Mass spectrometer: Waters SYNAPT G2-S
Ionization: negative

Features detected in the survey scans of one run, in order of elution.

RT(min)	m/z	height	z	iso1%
5.06	368.889	2.3e2	-	-
5.06	417.843	2.2e2	-	-
5.06	519.869	2.1e2	-	-
5.08	162.955	3.5e2	-	-
5.08	770.763	2.2e2	-	-
5.08	564.869	2.2e2	-	-
5.10	240.911	6.6e2	-	-
5.10	175.960	5.6e2	-	-
5.10	218.982	4.3e2	-	-
5.10	394.891	3.6e2	-	-
5.10	680.798	3.3e2	-	-
5.10	434.906	2.9e2	-	-
5.10	323.220	2.7e2	-	-
5.10	602.855	2.6e2	-	-
5.10	587.855	2.4e2	-	-
5.10	254.927	2.3e2	-	-
5.10	489.798	2.2e2	-	-
5.11	476.839	2.8e2	-	-
5.11	528.823	2.2e2	-	-
5.11	388.915	2.1e2	-	-
5.11	216.944	2.1e2	-	-
5.13	460.871	4.4e2	-	-
5.16	262.927	3.6e2	-	-
5.16	195.915	3.4e2	-	-
5.18	186.114	8.9e2	-	-
5.18	238.932	6.6e2	-	-
5.18	442.893	4.1e2	-	-
5.19	456.899	7.5e2	-	-
5.19	208.096	3.6e2	-	-
5.19	321.854	3.1e2	-	-
5.19	248.901	2.5e2	-	-
5.19	644.849	2.2e2	-	-
5.21	514.892	1.2e3	1	19
5.21	648.829	2.7e2	-	-
5.21	660.867	2.2e2	-	-
5.23	330.915	5.3e2	-	-
5.23	322.901	3.7e2	-	-
5.23	453.920	2.7e2	-	-
5.23	300.909	2.5e2	-	-
5.23	754.800	2.5e2	-	-
5.24	446.905	1.6e3	1	12
5.24	249.964	5.5e2	-	-
5.24	314.909	4.5e2	-	-
5.24	460.838	2.4e2	-	-
5.24	604.872	2.4e2	-	-
5.26	502.903	3.7e2	-	-
5.26	728.848	3.0e2	-	-
5.26	160.923	2.8e2	-	-
5.26	550.840	2.6e2	-	-
5.26	458.876	2.2e2	-	-
5.28	178.949	3.7e2	-	-
5.28	565.806	2.6e2	-	-
5.28	562.899	2.6e2	-	-
5.28	244.881	2.5e2	-	-
5.30	524.886	7.5e2	-	-
5.30	612.809	2.3e2	-	-
5.30	482.854	2.1e2	-	-
5.31	258.916	3.4e2	-	-
5.31	210.905	2.6e2	-	-
5.31	292.892	2.6e2	-	-
5.31	232.913	2.4e2	-	-
5.34	284.931	4.6e2	-	-
5.34	324.863	4.1e2	-	-
5.36	297.037	3.8e2	-	-
5.36	118.966	2.3e2	-	-
5.36	488.892	2.3e2	-	-
5.38	324.897	3.4e2	-	-
5.38	790.820	3.4e2	-	-
5.39	654.844	6.4e2	-	-
5.39	308.098	4.0e2	-	-
5.39	566.811	2.3e2	-	-
5.39	738.799	2.2e2	-	-
5.41	172.958	5.9e2	-	-
5.41	718.854	4.1e2	-	-
5.41	86.977	3.7e2	-	-
5.41	114.989	3.5e2	-	-
5.43	195.064	7.8e2	-	-
5.43	173.082	4.9e2	-	-
5.43	498.828	2.6e2	-	-
5.44	442.896	3.1e2	-	-
5.44	358.937	3.1e2	-	-
5.44	317.879	2.9e2	-	-
5.44	300.914	2.6e2	-	-
5.44	557.788	2.2e2	-	-
5.46	722.832	3.6e2	-	-
5.46	712.834	2.2e2	-	-
5.48	428.899	5.4e2	-	-
5.48	150.938	2.9e2	-	-
5.48	245.043	2.6e2	-	-
5.48	178.051	2.3e2	-	-
5.50	224.938	1.3e3	-	-
5.50	466.888	4.6e2	-	-
5.50	460.874	3.1e2	-	-
5.50	482.857	3.1e2	-	-
5.50	376.906	2.6e2	-	-
5.52	263.051	4.7e2	-	-
5.52	368.889	3.3e2	-	-
5.52	267.025	3.2e2	-	-
5.52	604.866	2.5e2	-	-
5.52	400.865	2.4e2	-	-
